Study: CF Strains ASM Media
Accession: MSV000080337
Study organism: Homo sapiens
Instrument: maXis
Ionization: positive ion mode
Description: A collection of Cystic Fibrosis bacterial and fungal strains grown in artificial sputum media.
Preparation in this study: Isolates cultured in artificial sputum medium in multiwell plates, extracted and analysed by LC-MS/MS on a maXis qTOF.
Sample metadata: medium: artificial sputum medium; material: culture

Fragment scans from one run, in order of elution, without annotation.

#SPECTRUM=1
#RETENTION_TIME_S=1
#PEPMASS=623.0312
# ProductMz;Relative
540.003;100
623.032;81
477.993;59
475.990;59
558.015;51
455.984;35
413.977;25
415.974;25
289.947;24
393.973;21
479.008;19
373.971;17
331.954;17
269.935;17
349.969;16
391.974;15
476.994;15
327.965;14

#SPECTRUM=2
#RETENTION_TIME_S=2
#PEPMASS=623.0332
# ProductMz;Relative
540.005;100
623.036;78
477.987;51
541.010;35
558.018;34
413.979;27
353.953;26
455.987;22
475.992;22
373.953;21
415.963;16
313.161;15
393.968;15
228.967;14
336.404;13
471.725;13
310.938;13
289.952;12

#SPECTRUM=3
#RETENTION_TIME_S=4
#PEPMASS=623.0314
# ProductMz;Relative
540.009;100
623.029;89
415.965;40
477.982;31
541.005;24
455.979;21
393.975;19
414.973;15
475.999;15
558.015;15
478.964;15
274.932;14
413.972;13
290.935;12
312.029;11
373.959;10
245.940;10
249.997;10

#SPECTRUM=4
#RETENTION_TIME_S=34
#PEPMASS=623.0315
# ProductMz;Relative
623.030;100
540.004;70
477.991;34
558.018;33
455.988;29
393.973;26
541.005;19
475.993;17
395.971;15
331.952;14
415.971;12
290.925;12
457.986;12
353.953;11
496.008;11
245.933;11
274.934;11
394.972;10

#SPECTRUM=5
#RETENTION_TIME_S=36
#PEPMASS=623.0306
# ProductMz;Relative
623.028;100
540.007;99
558.015;45
477.988;33
475.991;25
331.960;25
478.985;17
351.960;16
457.984;15
520.007;15
287.947;14
541.003;14
393.971;14
602.033;14
415.972;14
395.972;12
381.111;11
416.969;10

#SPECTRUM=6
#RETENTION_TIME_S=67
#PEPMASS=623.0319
# ProductMz;Relative
623.029;100
540.005;91
558.014;72
477.985;42
351.962;27
455.992;22
274.930;21
541.007;19
336.951;17
331.950;16
413.975;16
415.968;15
125.998;15
559.026;14
540.101;14
164.960;14
353.951;13
225.933;13

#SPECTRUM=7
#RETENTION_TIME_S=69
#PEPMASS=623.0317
# ProductMz;Relative
623.029;100
540.007;77
477.992;44
393.968;40
558.014;29
351.957;19
413.979;19
415.973;16
455.982;16
475.996;16
269.938;15
457.987;14
373.957;14
291.943;14
541.019;13
224.978;11
372.957;11
538.001;10

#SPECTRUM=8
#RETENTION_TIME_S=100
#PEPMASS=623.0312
# ProductMz;Relative
540.003;100
623.033;99
558.022;58
477.986;56
541.009;43
475.992;29
478.025;24
455.982;22
415.963;20
457.981;18
292.923;17
416.972;16
413.977;15
331.954;14
290.004;14
371.962;13
351.962;13
309.967;13

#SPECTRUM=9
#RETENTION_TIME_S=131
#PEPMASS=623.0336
# ProductMz;Relative
540.009;100
623.030;74
477.996;60
558.014;43
393.968;30
415.973;25
475.991;25
351.955;22
540.061;18
331.953;17
287.958;14
478.983;14
289.944;14
560.013;13
455.992;12
221.938;12
207.991;11
201.797;11

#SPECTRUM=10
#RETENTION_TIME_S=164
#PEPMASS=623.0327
# ProductMz;Relative
623.031;100
540.006;96
558.019;45
455.982;33
477.991;20
331.950;17
478.976;17
413.981;17
542.002;16
206.206;14
289.945;14
351.961;14
168.009;14
492.743;14
312.019;13
514.096;13
415.977;12
290.022;12

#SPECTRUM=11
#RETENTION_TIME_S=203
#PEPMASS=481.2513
# ProductMz;Relative
252.121;100
110.074;14
149.066;12
125.080;12
146.062;11
194.064;10
328.248;10
216.113;10
197.128;10
84.083;10
183.044;10
342.181;10
153.026;9
236.873;9
275.127;9
293.073;9
335.129;9
139.110;9

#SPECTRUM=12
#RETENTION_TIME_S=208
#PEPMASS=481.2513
# ProductMz;Relative
252.121;100
120.081;35
253.123;22
139.037;19
249.124;9
267.137;7
185.169;7
213.171;6
168.112;5
362.068;5
251.123;4
439.191;4
351.089;4
101.068;4
102.059;4
197.108;4

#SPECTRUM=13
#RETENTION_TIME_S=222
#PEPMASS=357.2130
# ProductMz;Relative
261.023;100
216.126;37
197.061;33
355.066;32
262.024;31
202.109;28
261.069;25
275.108;22
123.116;20
153.000;20
274.108;19
215.147;17
263.021;16
143.096;15
253.159;14
102.094;14
142.065;13
159.065;13

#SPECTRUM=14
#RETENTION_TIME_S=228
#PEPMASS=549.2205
# ProductMz;Relative
286.106;100
287.110;18
139.036;14
244.166;11
429.024;11
120.080;10
156.162;9
303.673;9
459.168;9
357.208;9
131.052;9
173.123;9
360.025;9
440.034;9
102.053;8
196.047;8
229.119;8
430.244;8

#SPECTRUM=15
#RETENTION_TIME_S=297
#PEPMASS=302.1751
# ProductMz;Relative
172.079;100
159.068;65
184.075;46
158.061;35
302.176;30
199.100;28
200.105;27
185.083;25
175.067;22
286.178;21
198.093;20
148.867;18
130.069;18
133.049;16
116.053;16
212.109;16
113.986;15
186.094;14

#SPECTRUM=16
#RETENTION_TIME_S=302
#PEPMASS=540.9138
# ProductMz;Relative
379.034;100
352.948;88
381.029;88
354.946;74
210.070;60
538.917;59
353.958;49
382.035;26
444.929;25
540.917;24
121.030;23
200.953;22
153.002;20
356.949;19
202.948;17
182.068;15
226.070;15
501.759;14

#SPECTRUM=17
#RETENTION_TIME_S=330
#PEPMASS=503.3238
# ProductMz;Relative
244.169;100
260.163;44
350.985;14
245.118;14
358.981;13
310.752;12
373.006;12
188.015;11
176.147;11
217.073;11
169.047;11
261.171;11
339.220;11
381.015;11
410.172;11
393.280;10
242.167;10
283.120;10

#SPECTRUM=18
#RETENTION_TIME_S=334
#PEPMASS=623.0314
# ProductMz;Relative
540.007;100
623.033;63
621.418;51
558.018;39
477.985;33
393.969;19
455.985;18
541.003;17
333.952;12
496.022;12
475.996;11
137.064;10
416.043;10
351.969;10
329.951;10
457.975;10
291.928;9
290.937;9

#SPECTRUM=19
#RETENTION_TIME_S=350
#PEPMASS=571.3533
# ProductMz;Relative
286.179;100
287.185;31
80.947;14
121.963;14
130.067;13
107.964;13
349.181;12
321.162;12
569.311;12
170.028;12
299.145;12
257.119;11
305.136;11
454.186;10
167.026;10
221.116;10
352.219;10
297.281;10

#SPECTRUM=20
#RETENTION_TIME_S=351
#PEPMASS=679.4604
# ProductMz;Relative
679.461;100
286.233;13
136.009;11
358.180;11
303.153;11
100.950;10
572.289;10
115.037;10
401.311;10
423.185;9
301.229;9
367.864;9
495.828;9
485.305;9
565.013;9
465.207;9
521.170;9
477.168;8

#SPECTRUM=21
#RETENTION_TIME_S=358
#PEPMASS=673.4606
# ProductMz;Relative
359.215;100
341.202;46
342.210;32
360.222;26
359.147;21
356.962;14
337.240;14
163.879;13
355.682;13
451.138;12
605.728;12
354.899;12
257.068;11
377.215;11
338.238;11
353.193;11
287.897;11
289.748;11

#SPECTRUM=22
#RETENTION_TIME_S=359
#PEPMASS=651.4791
# ProductMz;Relative
337.233;100
323.308;29
338.238;25
319.228;21
364.941;17
335.209;17
336.815;14
327.217;14
401.108;14
265.321;13
359.207;13
325.167;12
249.190;12
361.120;12
484.211;12
353.111;12
337.158;11
288.281;11

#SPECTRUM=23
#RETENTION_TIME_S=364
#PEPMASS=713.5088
# ProductMz;Relative
299.306;100
300.309;17
282.279;13
283.283;8

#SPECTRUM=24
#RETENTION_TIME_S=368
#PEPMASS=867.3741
# ProductMz;Relative
453.168;100
454.171;37
455.169;13
437.193;10

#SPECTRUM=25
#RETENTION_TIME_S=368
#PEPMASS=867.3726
# ProductMz;Relative
453.168;100
454.172;37
455.164;11
437.195;8
456.171;4

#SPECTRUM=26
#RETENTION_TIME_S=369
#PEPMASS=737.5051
# ProductMz;Relative
437.195;100
438.196;57
737.505;49
323.307;37
306.282;15
324.313;14
439.199;12
735.410;12
324.366;11
301.084;9
135.088;8
435.700;8
601.739;8
223.199;8
251.061;8
556.583;8
152.076;7
325.321;7

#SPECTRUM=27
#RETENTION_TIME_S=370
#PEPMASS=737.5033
# ProductMz;Relative
437.194;100
737.500;91
323.306;79
438.198;38
324.306;18
307.280;15
439.198;11
325.311;10
318.251;10
119.086;9
218.164;9
470.807;8
299.318;8
437.259;8
438.285;8
644.007;8
249.859;8
117.097;7

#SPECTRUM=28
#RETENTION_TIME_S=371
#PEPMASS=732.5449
# ProductMz;Relative
437.192;100
438.196;38
175.130;15
233.177;14
314.316;12
271.090;9
321.343;9
644.026;9
176.136;9
115.088;9
157.125;9
341.146;9
359.211;9
99.081;9
358.157;9
301.888;9
117.090;8
602.367;8

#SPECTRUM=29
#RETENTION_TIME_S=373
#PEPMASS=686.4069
# ProductMz;Relative
272.201;100
270.185;30
273.205;17
271.188;9
437.209;7
274.203;6
271.142;4

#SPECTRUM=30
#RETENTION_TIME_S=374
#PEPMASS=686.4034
# ProductMz;Relative
272.200;100
270.186;29
273.203;15
549.516;6
86.102;5
557.004;5
219.222;4
225.046;4
268.911;4
275.163;4
490.182;4

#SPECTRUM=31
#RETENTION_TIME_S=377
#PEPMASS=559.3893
# ProductMz;Relative
272.202;100
288.196;91
273.206;31
289.200;24
270.185;12
274.206;6
271.196;6
363.914;6
290.205;5
288.248;5
272.036;5
271.753;5
159.805;5
203.112;5
166.054;4
159.085;4
384.983;4

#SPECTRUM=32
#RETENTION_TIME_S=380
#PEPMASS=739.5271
# ProductMz;Relative
325.321;100
164.009;25
326.321;20
327.335;17
308.293;15
213.930;15
131.002;14
200.100;14
70.909;14
349.237;13
626.963;12
208.071;12
500.998;12
290.191;12
387.205;12
438.201;12
737.512;12
437.191;11

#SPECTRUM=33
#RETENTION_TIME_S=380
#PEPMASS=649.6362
# ProductMz;Relative
325.320;100
308.294;29
326.326;25
204.079;11
309.296;10
468.028;10
326.892;10
347.297;9
101.953;8
421.098;7
442.912;7
283.070;7
310.301;7
504.805;7
66.065;6
436.231;6
237.218;6
334.129;6

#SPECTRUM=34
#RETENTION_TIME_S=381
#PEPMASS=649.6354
# ProductMz;Relative
325.321;100
308.295;28
309.293;16
326.323;15
225.873;11
521.760;8
364.262;7
170.962;7
322.877;7
606.712;6
389.211;6
411.208;6
540.326;6
291.150;6
196.108;6
129.100;5
326.750;5
329.072;5

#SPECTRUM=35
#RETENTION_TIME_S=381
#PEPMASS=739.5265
# ProductMz;Relative
325.321;100
326.328;40
737.478;33
308.293;13
131.025;12
309.295;11
419.896;10
437.186;10
645.207;10
711.966;10
736.498;10
233.103;9
563.002;9
603.544;9
665.065;9
323.303;8
356.984;8
615.962;8

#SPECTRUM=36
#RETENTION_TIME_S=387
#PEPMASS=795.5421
# ProductMz;Relative
795.542;100
358.097;13
133.090;13
219.908;12
259.137;11
648.149;11
320.183;11
570.755;11
99.085;11
559.216;11
175.136;10
722.999;10
748.284;10
459.267;10
228.135;10
483.097;10
338.116;10
169.047;9

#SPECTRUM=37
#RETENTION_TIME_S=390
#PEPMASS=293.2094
# ProductMz;Relative
184.076;100
107.051;34
168.084;34
185.083;31
183.067;18
172.074;18
159.067;16
121.100;11
149.062;10
156.083;9
71.070;9
86.952;8
177.044;8
224.107;8
145.055;8
147.092;8
100.864;7
130.067;7

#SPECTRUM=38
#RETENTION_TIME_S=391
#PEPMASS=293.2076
# ProductMz;Relative
184.076;100
185.083;21
107.051;19
168.083;9
184.108;8
184.145;5
121.066;5
183.065;5
95.045;5
186.101;4
167.069;4
168.110;4
138.059;4
163.106;4
226.130;4
238.116;4
125.011;4
158.061;4

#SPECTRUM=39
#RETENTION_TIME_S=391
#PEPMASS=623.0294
# ProductMz;Relative
540.006;100
623.035;98
323.155;42
558.018;38
322.272;36
323.275;30
476.005;28
477.987;28
413.976;25
331.948;24
371.659;22
478.076;22
125.995;22
325.320;21
309.950;20
291.934;19
541.003;19
393.974;19

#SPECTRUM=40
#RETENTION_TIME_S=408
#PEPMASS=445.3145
# ProductMz;Relative
445.313;100
385.236;14
201.094;13
100.079;13
111.043;12
211.081;12
155.088;12
136.067;11
294.968;11
271.014;11
185.085;10
235.147;10
238.080;10
145.057;9
337.016;9
227.139;9
325.296;9
443.276;9

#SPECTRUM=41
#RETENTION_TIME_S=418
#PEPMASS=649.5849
# ProductMz;Relative
353.354;100
354.358;25
336.326;19
369.276;8
211.130;7
264.263;7
337.332;6
448.232;6
129.091;6
349.229;6
435.172;6
325.006;6
119.091;6
278.958;6
264.305;5
108.020;5
351.332;5
201.783;5

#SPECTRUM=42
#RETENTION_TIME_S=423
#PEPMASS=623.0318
# ProductMz;Relative
623.033;100
540.007;77
327.339;59
283.017;46
477.984;36
558.016;28
443.255;26
319.223;25
478.983;24
331.953;23
265.007;21
294.836;20
455.985;18
341.307;17
541.001;17
357.052;16
492.907;16
328.333;16

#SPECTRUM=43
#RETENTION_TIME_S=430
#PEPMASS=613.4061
# ProductMz;Relative
317.209;100
318.209;31
321.239;18
317.154;17
319.226;12
322.238;12
316.232;11
154.129;11
115.084;11
316.174;10
317.283;10
315.155;10
320.200;9
354.367;9
69.054;8
197.198;8
443.158;8
337.209;8

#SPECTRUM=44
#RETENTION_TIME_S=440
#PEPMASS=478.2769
# ProductMz;Relative
341.305;100
310.311;30
111.118;17
98.984;17
155.009;15
151.151;15
478.277;14
313.161;12
93.071;12
341.368;12
109.104;10
216.070;10
291.154;9
251.092;9
85.099;9
217.047;8
411.462;8
155.163;8

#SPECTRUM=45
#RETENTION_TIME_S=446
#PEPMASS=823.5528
# ProductMz;Relative
527.319;100
528.323;28
526.285;20
184.073;15
529.326;12
211.128;10
725.573;9
129.051;8
323.110;8
341.208;7
523.342;7
197.042;7
683.497;7
104.110;7
528.242;7
541.070;7
499.247;7
502.169;7

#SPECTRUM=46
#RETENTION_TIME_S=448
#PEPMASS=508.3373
# ProductMz;Relative
508.333;100
133.085;72
153.131;72
368.318;63
136.120;45
166.988;45
192.057;42
287.172;42
99.072;41
367.315;41
462.268;40
505.330;39
135.116;38
161.099;37
124.940;37
230.111;36
177.159;34
187.010;34

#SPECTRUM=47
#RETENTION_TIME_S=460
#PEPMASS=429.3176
# ProductMz;Relative
429.315;100
130.064;14
119.128;14
324.332;12
355.217;12
375.035;11
183.094;11
278.964;11
95.080;10
216.870;10
427.329;10
195.032;10
327.077;10
356.124;9
144.089;9
322.120;9
374.277;9
253.039;8

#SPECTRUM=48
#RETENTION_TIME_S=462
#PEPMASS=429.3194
# ProductMz;Relative
429.317;100
175.109;15
145.088;14
234.137;13
325.153;12
207.069;12
193.202;12
168.082;11
192.178;11
197.131;10
170.098;10
137.096;10
320.856;10
90.066;9
358.259;9
213.985;9
265.205;9
353.298;9

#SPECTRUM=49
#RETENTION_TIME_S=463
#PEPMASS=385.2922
# ProductMz;Relative
385.291;100
80.954;15
324.336;14
134.096;13
184.129;13
82.955;13
216.049;13
231.071;12
185.047;11
287.148;11
233.037;11
226.935;11
320.233;10
369.387;10
253.277;10
326.330;10
252.265;9
100.051;9

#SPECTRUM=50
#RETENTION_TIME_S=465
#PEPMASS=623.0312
# ProductMz;Relative
623.030;100
540.007;89
321.241;46
477.985;31
620.441;29
619.440;27
109.105;24
393.973;22
331.960;22
558.022;20
290.926;18
207.986;17
125.989;17
475.999;17
507.301;17
274.827;16
317.262;16
353.954;16

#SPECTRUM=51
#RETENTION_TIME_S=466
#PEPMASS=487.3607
# ProductMz;Relative
487.362;100
115.037;11
137.145;11
309.195;10
308.294;9
200.199;9
311.166;9
108.084;8
166.164;8
453.132;8
326.312;8
135.116;8
152.034;8
184.077;8
203.078;7
293.138;7
127.109;7
151.146;7

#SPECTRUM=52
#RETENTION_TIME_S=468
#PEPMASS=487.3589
# ProductMz;Relative
487.364;100
153.018;12
94.075;11
150.840;11
376.230;10
472.334;10
165.067;10
102.989;10
210.132;10
146.954;9
265.156;9
316.360;9
393.004;9
343.214;8
477.268;8
149.056;8
392.185;7
361.279;7

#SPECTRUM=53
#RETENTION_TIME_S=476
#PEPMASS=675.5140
# ProductMz;Relative
321.240;100
322.242;20
377.270;18
184.072;11
378.272;11
379.277;7
148.855;6
307.223;6
268.048;6
158.026;5
505.220;5
156.070;5
374.262;5
87.049;5
320.240;5
329.256;5
336.287;5
534.377;5

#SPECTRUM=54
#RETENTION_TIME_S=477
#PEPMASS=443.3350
# ProductMz;Relative
443.333;100
283.261;16
163.073;11
366.257;11
98.096;10
210.995;10
185.115;9
239.237;9
340.323;9
123.116;9
300.287;9
342.313;9
440.411;8
159.034;8
163.157;8
284.105;8
325.296;8
188.129;8

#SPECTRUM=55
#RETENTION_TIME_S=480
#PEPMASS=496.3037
# ProductMz;Relative
260.162;100
261.167;17
102.041;15
193.083;15
437.348;14
109.105;13
104.112;13
157.088;12
367.193;12
196.075;12
131.089;11
103.042;11
183.148;11
375.174;11
273.185;11
237.068;11
371.161;11
281.094;10

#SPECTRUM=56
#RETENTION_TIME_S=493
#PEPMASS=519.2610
# ProductMz;Relative
519.260;100
104.136;8
377.256;8
102.973;8
502.324;8
437.227;7
108.018;7
307.116;7
88.040;7
165.062;7
224.102;7
261.141;7
286.175;7
368.333;6
251.044;6
392.003;6
233.227;6
257.109;6

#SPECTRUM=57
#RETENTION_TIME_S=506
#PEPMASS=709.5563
# ProductMz;Relative
353.266;100
379.281;86
354.269;30
380.285;25
184.078;14
355.276;9
379.346;8
353.319;8
549.482;8
571.477;8
164.006;6
669.426;5
140.068;4

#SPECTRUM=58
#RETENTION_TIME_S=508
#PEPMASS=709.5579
# ProductMz;Relative
353.266;100
379.281;98
354.269;40
380.286;33
355.276;13
184.072;8
380.340;7
351.246;7
164.008;5
381.288;5
569.452;5
185.086;4

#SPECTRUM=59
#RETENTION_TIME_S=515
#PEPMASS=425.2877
# ProductMz;Relative
425.288;100
328.683;2
281.170;2
120.080;2
338.057;2
210.124;2
325.038;2
411.760;1
171.139;1
181.102;1
326.303;1
397.216;1
274.257;1
141.018;1
316.045;1
116.063;1
232.997;1
358.899;1

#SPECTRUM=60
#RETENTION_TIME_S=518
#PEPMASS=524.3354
# ProductMz;Relative
288.195;100
289.201;38
101.058;14
159.092;13
486.383;12
125.060;12
184.074;12
273.132;11
368.341;11
87.049;11
319.244;11
521.320;11
159.976;11
379.259;10
439.330;10
116.114;10
279.161;10
110.056;10
